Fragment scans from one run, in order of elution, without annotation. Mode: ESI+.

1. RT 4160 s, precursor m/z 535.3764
| m/z | rel. int. |
|---|---|
| 197.0286 | 100 |
| 215.1746 | 5 |
| 237.0584 | 11 |
| 257.2163 | 5 |
| 283.2056 | 10 |
| 297.2375 | 4 |
| 299.2475 | 6 |
| 325.2988 | 11 |
| 339.3987 | 9 |
| 351.3229 | 9 |
| 425.3232 | 5 |
| 439.4085 | 5 |
| 479.3905 | 5 |
| 503.4554 | 32 |
| 507.4301 | 5 |
| 517.4769 | 29 |

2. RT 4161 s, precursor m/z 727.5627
| m/z | rel. int. |
|---|---|
| 189.1417 | 4 |
| 197.0244 | 100 |
| 237.1357 | 8 |
| 339.2308 | 5 |
| 365.3857 | 7 |
| 441.4498 | 5 |
| 461.5251 | 6 |
| 475.5380 | 11 |
| 479.4124 | 4 |
| 481.4548 | 4 |
| 489.5172 | 5 |
| 509.4787 | 8 |
| 517.6057 | 14 |
| 531.6464 | 15 |
| 535.5545 | 7 |
| 543.5773 | 12 |
| 549.5316 | 7 |
| 577.5523 | 10 |
| 603.5500 | 9 |
| 617.6833 | 14 |
| 631.7059 | 9 |
| 645.7196 | 12 |
| 657.6861 | 9 |
| 671.6669 | 5 |
| 677.6619 | 5 |
| 695.7142 | 32 |
| 696.7989 | 10 |
| 709.7017 | 42 |

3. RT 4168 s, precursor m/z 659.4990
| m/z | rel. int. |
|---|---|
| 169.1041 | 6 |
| 196.9911 | 50 |
| 287.2025 | 4 |
| 325.2244 | 4 |
| 339.3645 | 5 |
| 367.3927 | 5 |
| 449.5497 | 7 |
| 455.3842 | 5 |
| 475.5682 | 4 |
| 495.5972 | 6 |
| 547.4937 | 4 |
| 549.4655 | 7 |
| 563.5997 | 7 |
| 577.3847 | 11 |
| 585.5728 | 4 |
| 601.5535 | 7 |
| 603.5685 | 8 |
| 609.5594 | 6 |
| 623.7299 | 7 |
| 627.5429 | 17 |
| 628.6819 | 5 |
| 641.6509 | 100 |
| 642.5732 | 19 |

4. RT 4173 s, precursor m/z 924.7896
| m/z | rel. int. |
|---|---|
| 575.6858 | 6 |
| 576.7103 | 9 |
| 577.7053 | 16 |
| 578.7161 | 13 |
| 579.6938 | 6 |
| 597.6743 | 25 |
| 599.7244 | 6 |
| 600.7055 | 14 |
| 601.7049 | 13 |
| 602.6577 | 6 |
| 621.6678 | 5 |
| 624.6729 | 6 |
| 625.7196 | 12 |
| 626.7197 | 22 |
| 627.7191 | 18 |
| 645.6791 | 26 |
| 669.6612 | 32 |
| 889.9713 | 6 |
| 907.0099 | 38 |
| 907.9626 | 100 |

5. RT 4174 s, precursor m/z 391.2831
| m/z | rel. int. |
|---|---|
| 113.0831 | 28 |
| 148.9872 | 100 |
| 166.9956 | 24 |
| 261.0802 | 12 |
| 279.1533 | 98 |
| 373.3905 | 4 |

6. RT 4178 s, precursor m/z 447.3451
| m/z | rel. int. |
|---|---|
| 85.0457 | 24 |
| 99.0497 | 23 |
| 141.0774 | 94 |
| 148.9637 | 7 |
| 288.0879 | 4 |
| 289.1577 | 100 |
| 307.2455 | 37 |
| 429.4133 | 5 |

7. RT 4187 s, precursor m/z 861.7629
| m/z | rel. int. |
|---|---|
| 287.3071 | 20 |
| 507.5829 | 19 |
| 525.7136 | 20 |
| 531.6126 | 100 |
| 532.5895 | 10 |
| 539.6110 | 14 |
| 543.6581 | 9 |
| 549.6243 | 94 |
| 564.7977 | 14 |
| 565.7472 | 12 |
| 566.7451 | 11 |
| 567.7249 | 30 |
| 575.7191 | 10 |
| 579.7220 | 15 |
| 587.7114 | 23 |
| 588.6912 | 9 |
| 590.6874 | 9 |
| 601.8074 | 10 |
| 603.7021 | 10 |
| 604.7314 | 13 |
| 605.6945 | 46 |
| 801.7709 | 18 |
| 802.7224 | 14 |
| 803.8505 | 10 |
| 805.9987 | 10 |
| 827.0217 | 9 |
| 844.0693 | 70 |
| 845.0157 | 47 |

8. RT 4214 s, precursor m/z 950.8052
| m/z | rel. int. |
|---|---|
| 311.2944 | 5 |
| 601.7341 | 5 |
| 602.7271 | 8 |
| 603.7493 | 51 |
| 604.7166 | 100 |
| 605.6819 | 33 |
| 627.7397 | 4 |
| 628.7017 | 6 |
| 648.6849 | 5 |
| 649.7318 | 9 |
| 650.7081 | 17 |
| 651.7152 | 10 |
| 652.7266 | 4 |
| 653.8020 | 4 |
| 676.7347 | 5 |
| 932.9889 | 36 |
| 933.9548 | 39 |

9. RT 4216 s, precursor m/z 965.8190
| m/z | rel. int. |
|---|---|
| 561.7552 | 23 |
| 563.6070 | 15 |
| 575.7308 | 14 |
| 577.6857 | 52 |
| 587.7490 | 18 |
| 601.7374 | 29 |
| 602.7397 | 15 |
| 603.7662 | 24 |
| 604.7106 | 62 |
| 641.7198 | 12 |
| 642.6218 | 24 |
| 643.7114 | 31 |
| 644.6802 | 25 |
| 645.6285 | 17 |
| 646.7784 | 19 |
| 648.7615 | 21 |
| 649.7005 | 13 |
| 655.7697 | 14 |
| 656.7822 | 17 |
| 665.8730 | 19 |
| 666.7912 | 31 |
| 667.8203 | 13 |
| 906.0036 | 66 |
| 929.8878 | 14 |
| 931.0060 | 13 |
| 947.2404 | 24 |
| 948.0998 | 100 |
| 949.0199 | 84 |

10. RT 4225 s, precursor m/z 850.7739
| m/z | rel. int. |
|---|---|
| 549.6205 | 24 |
| 550.6618 | 77 |
| 551.6578 | 80 |
| 552.6407 | 21 |
| 553.6836 | 23 |
| 575.6864 | 19 |
| 576.6891 | 74 |
| 577.6837 | 100 |
| 578.6992 | 67 |
| 579.6826 | 77 |
| 604.7148 | 9 |
| 605.6893 | 9 |
| 833.9562 | 35 |

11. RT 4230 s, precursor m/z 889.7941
| m/z | rel. int. |
|---|---|
| 313.3026 | 12 |
| 339.3556 | 9 |
| 531.4259 | 12 |
| 533.5679 | 23 |
| 549.6201 | 15 |
| 551.6594 | 32 |
| 565.6470 | 10 |
| 566.7404 | 8 |
| 569.6620 | 8 |
| 577.6304 | 20 |
| 579.7648 | 10 |
| 589.5560 | 12 |
| 590.5505 | 17 |
| 591.6934 | 17 |
| 592.6157 | 21 |
| 593.6779 | 9 |
| 600.6477 | 8 |
| 601.5782 | 19 |
| 602.7455 | 10 |
| 603.7343 | 10 |
| 605.6733 | 9 |
| 607.6664 | 10 |
| 614.5690 | 8 |
| 615.6799 | 21 |
| 633.5603 | 10 |
| 854.9496 | 14 |
| 871.8160 | 67 |
| 872.9118 | 100 |

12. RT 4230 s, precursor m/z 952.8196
| m/z | rel. int. |
|---|---|
| 575.6647 | 6 |
| 576.6530 | 11 |
| 577.6367 | 6 |
| 601.6526 | 6 |
| 602.6606 | 13 |
| 603.6532 | 16 |
| 604.6980 | 22 |
| 605.6938 | 11 |
| 629.7166 | 5 |
| 630.6946 | 6 |
| 649.6457 | 5 |
| 650.6586 | 7 |
| 651.6812 | 14 |
| 652.7006 | 27 |
| 653.6993 | 19 |
| 654.6987 | 16 |
| 655.6882 | 10 |
| 677.7153 | 5 |
| 678.7369 | 16 |
| 679.7120 | 9 |
| 918.0006 | 6 |
| 934.9782 | 81 |
| 935.9736 | 100 |

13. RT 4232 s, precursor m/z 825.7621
| m/z | rel. int. |
|---|---|
| 523.7737 | 5 |
| 524.6506 | 13 |
| 525.6700 | 19 |
| 526.6703 | 15 |
| 549.7032 | 8 |
| 550.6828 | 38 |
| 551.6683 | 83 |
| 552.6733 | 100 |
| 553.6786 | 65 |
| 554.6708 | 57 |
| 578.7244 | 8 |
| 579.6935 | 16 |
| 580.6895 | 17 |
| 808.9465 | 12 |

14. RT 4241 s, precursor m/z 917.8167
| m/z | rel. int. |
|---|---|
| 559.5978 | 9 |
| 575.5844 | 50 |
| 577.6263 | 62 |
| 585.6741 | 14 |
| 588.7656 | 8 |
| 595.6539 | 10 |
| 596.6945 | 16 |
| 601.6040 | 80 |
| 604.2230 | 11 |
| 613.7156 | 30 |
| 614.6054 | 6 |
| 619.7704 | 8 |
| 621.5812 | 10 |
| 635.6391 | 16 |
| 637.9440 | 11 |
| 638.8150 | 8 |
| 647.6993 | 32 |
| 649.6898 | 23 |
| 659.8196 | 10 |
| 660.7574 | 8 |
| 661.7064 | 27 |
| 675.7415 | 9 |
| 786.8595 | 7 |
| 857.9579 | 100 |
| 858.8297 | 10 |
| 859.8405 | 12 |
| 899.7888 | 58 |
| 900.8398 | 54 |

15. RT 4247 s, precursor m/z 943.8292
| m/z | rel. int. |
|---|---|
| 537.4741 | 5 |
| 563.7430 | 8 |
| 577.7103 | 14 |
| 579.6669 | 6 |
| 599.6146 | 15 |
| 601.6736 | 25 |
| 603.6326 | 18 |
| 611.5253 | 11 |
| 613.6820 | 10 |
| 619.8746 | 5 |
| 627.7514 | 10 |
| 639.8105 | 5 |
| 643.7145 | 5 |
| 647.6513 | 5 |
| 659.7305 | 7 |
| 661.5925 | 21 |
| 662.6680 | 5 |
| 663.6224 | 6 |
| 672.7258 | 8 |
| 673.6198 | 17 |
| 674.6382 | 7 |
| 687.7769 | 13 |
| 688.5828 | 5 |
| 883.8668 | 100 |
| 900.8488 | 7 |
| 925.0989 | 14 |
| 925.9345 | 40 |
| 926.8987 | 14 |

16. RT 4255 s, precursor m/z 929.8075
| m/z | rel. int. |
|---|---|
| 351.2939 | 11 |
| 577.6728 | 7 |
| 578.6943 | 18 |
| 579.6933 | 25 |
| 580.6775 | 8 |
| 601.6686 | 47 |
| 602.6642 | 6 |
| 604.7247 | 11 |
| 605.7006 | 13 |
| 606.7070 | 6 |
| 626.6940 | 12 |
| 627.6863 | 18 |
| 628.6979 | 19 |
| 629.7009 | 20 |
| 630.7159 | 15 |
| 631.7089 | 13 |
| 632.7025 | 6 |
| 645.6451 | 65 |
| 646.6483 | 7 |
| 654.7511 | 12 |
| 655.7404 | 17 |
| 656.7314 | 8 |
| 673.6732 | 58 |
| 674.7492 | 8 |
| 893.9487 | 7 |
| 894.9788 | 8 |
| 911.9740 | 100 |
| 912.9692 | 99 |

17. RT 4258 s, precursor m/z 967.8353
| m/z | rel. int. |
|---|---|
| 259.1851 | 12 |
| 260.1980 | 6 |
| 643.5679 | 13 |
| 644.5916 | 32 |
| 645.6068 | 60 |
| 646.5817 | 100 |
| 647.6118 | 7 |
| 648.6231 | 8 |
| 649.6935 | 8 |
| 650.7067 | 11 |
| 949.9388 | 9 |
| 950.9351 | 6 |

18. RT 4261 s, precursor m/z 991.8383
| m/z | rel. int. |
|---|---|
| 441.2540 | 16 |
| 577.6756 | 7 |
| 589.6328 | 14 |
| 590.6884 | 7 |
| 616.7869 | 12 |
| 617.9734 | 7 |
| 618.7804 | 12 |
| 631.6277 | 9 |
| 642.6719 | 15 |
| 645.6030 | 7 |
| 646.7903 | 7 |
| 649.6855 | 14 |
| 665.8174 | 11 |
| 668.7892 | 9 |
| 678.8573 | 8 |
| 685.5580 | 14 |
| 693.7828 | 10 |
| 694.7885 | 21 |
| 704.7515 | 14 |
| 707.6242 | 11 |
| 709.6501 | 12 |
| 735.6498 | 46 |
| 808.9361 | 7 |
| 823.5834 | 7 |
| 946.0651 | 7 |
| 957.0567 | 7 |
| 973.9960 | 38 |
| 975.0511 | 100 |

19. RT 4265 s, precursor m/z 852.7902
| m/z | rel. int. |
|---|---|
| 551.6738 | 20 |
| 552.6406 | 56 |
| 553.6328 | 55 |
| 577.7065 | 27 |
| 578.6852 | 92 |
| 579.6390 | 100 |
| 835.9214 | 11 |

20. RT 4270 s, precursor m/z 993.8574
| m/z | rel. int. |
|---|---|
| 321.3858 | 6 |
| 413.2328 | 31 |
| 414.3339 | 28 |
| 577.8214 | 6 |
| 580.8713 | 5 |
| 603.6439 | 6 |
| 628.7065 | 10 |
| 629.9561 | 6 |
| 644.8080 | 8 |
| 671.5500 | 5 |
| 672.9489 | 11 |
| 688.6453 | 10 |
| 708.6051 | 20 |
| 709.6510 | 11 |
| 711.7358 | 64 |
| 712.7424 | 13 |
| 723.6172 | 6 |
| 736.7362 | 13 |
| 737.7465 | 35 |
| 863.9045 | 11 |
| 922.3065 | 11 |
| 934.1205 | 33 |
| 934.8591 | 12 |
| 936.2646 | 9 |
| 937.2203 | 7 |
| 945.0773 | 10 |
| 976.1017 | 100 |
| 977.1826 | 24 |

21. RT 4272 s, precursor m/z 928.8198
| m/z | rel. int. |
|---|---|
| 269.2927 | 4 |
| 287.2419 | 12 |
| 288.2479 | 8 |
| 579.6773 | 4 |
| 580.6837 | 10 |
| 581.6617 | 6 |
| 605.7136 | 41 |
| 606.6841 | 100 |
| 607.6725 | 67 |
| 625.6652 | 10 |
| 626.6521 | 29 |
| 627.6547 | 30 |
| 628.6662 | 21 |
| 629.6455 | 18 |
| 654.6923 | 9 |
| 655.7007 | 8 |
| 893.9481 | 6 |
| 910.9333 | 39 |
| 911.9387 | 90 |

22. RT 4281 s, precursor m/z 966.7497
| m/z | rel. int. |
|---|---|
| 259.2535 | 9 |
| 643.6758 | 30 |
| 645.6646 | 100 |
| 649.6784 | 15 |
| 950.0527 | 9 |

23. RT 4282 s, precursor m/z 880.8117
| m/z | rel. int. |
|---|---|
| 575.6860 | 13 |
| 577.7499 | 14 |
| 578.7098 | 13 |
| 579.7235 | 21 |
| 580.7127 | 12 |
| 581.7413 | 13 |
| 582.7143 | 12 |
| 583.7510 | 9 |
| 597.6726 | 100 |
| 599.6964 | 49 |
| 601.7120 | 67 |
| 603.7214 | 10 |
| 605.7369 | 7 |
| 606.7479 | 10 |
| 607.7217 | 10 |
| 625.6830 | 99 |

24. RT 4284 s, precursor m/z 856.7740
| m/z | rel. int. |
|---|---|
| 184.0730 | 100 |
| 220.8929 | 7 |
| 269.7430 | 6 |
| 307.7990 | 6 |
| 335.1830 | 7 |
| 376.3552 | 7 |
| 470.1299 | 8 |
| 475.2084 | 8 |
| 478.3373 | 11 |
| 483.0182 | 7 |
| 551.5381 | 6 |
| 552.5078 | 30 |
| 573.4837 | 16 |
| 574.4905 | 22 |
| 577.5129 | 25 |
| 578.5234 | 48 |
| 599.4941 | 28 |
| 600.5035 | 47 |
| 716.3466 | 7 |
| 793.1266 | 8 |

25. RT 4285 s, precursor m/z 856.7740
| m/z | rel. int. |
|---|---|
| 240.2916 | 9 |
| 573.7514 | 6 |
| 574.6684 | 4 |
| 599.6679 | 100 |
| 600.6970 | 10 |
| 839.9784 | 4 |

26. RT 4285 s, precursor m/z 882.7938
| m/z | rel. int. |
|---|---|
| 597.6450 | 21 |
| 598.6368 | 50 |
| 599.6737 | 29 |
| 600.6633 | 20 |
| 601.6866 | 19 |
| 602.6951 | 30 |
| 603.6964 | 11 |
| 604.7152 | 5 |
| 625.6915 | 41 |
| 626.6983 | 100 |
| 627.6888 | 19 |
| 866.0216 | 4 |
| 866.9217 | 8 |

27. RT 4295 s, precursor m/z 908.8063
| m/z | rel. int. |
|---|---|
| 268.2863 | 5 |
| 601.7004 | 22 |
| 602.6973 | 11 |
| 623.6827 | 100 |
| 624.6575 | 23 |
| 625.6951 | 26 |
| 626.7455 | 7 |
| 627.7073 | 12 |
| 628.7505 | 5 |
| 651.6782 | 36 |
| 652.6651 | 14 |
| 891.9767 | 7 |

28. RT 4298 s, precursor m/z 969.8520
| m/z | rel. int. |
|---|---|
| 259.1503 | 6 |
| 260.2775 | 4 |
| 565.7560 | 4 |
| 644.5843 | 10 |
| 645.6871 | 45 |
| 646.5891 | 100 |
| 647.6100 | 36 |
| 648.6168 | 71 |
| 649.6906 | 17 |
| 650.6673 | 32 |
| 651.6511 | 11 |
| 652.7140 | 23 |
| 952.2448 | 15 |
| 953.0081 | 9 |

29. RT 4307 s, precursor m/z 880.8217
| m/z | rel. int. |
|---|---|
| 553.6888 | 4 |
| 577.6538 | 27 |
| 578.6833 | 84 |
| 579.6571 | 100 |
| 580.6616 | 64 |
| 581.6533 | 59 |
| 605.7042 | 19 |
| 606.7089 | 66 |
| 607.6944 | 77 |
| 863.9525 | 16 |

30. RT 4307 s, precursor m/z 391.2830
| m/z | rel. int. |
|---|---|
| 113.0582 | 23 |
| 148.9595 | 98 |
| 166.9581 | 26 |
| 261.0224 | 10 |
| 279.1113 | 100 |
| 373.4242 | 5 |

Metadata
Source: Papio anubis
MS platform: LTQ Orbitrap Velos (Thermo Scientific)
Sample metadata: material: fetal cardiac tissue
Study: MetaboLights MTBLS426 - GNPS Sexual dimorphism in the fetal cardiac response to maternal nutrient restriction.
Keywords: Papio anubis
Repository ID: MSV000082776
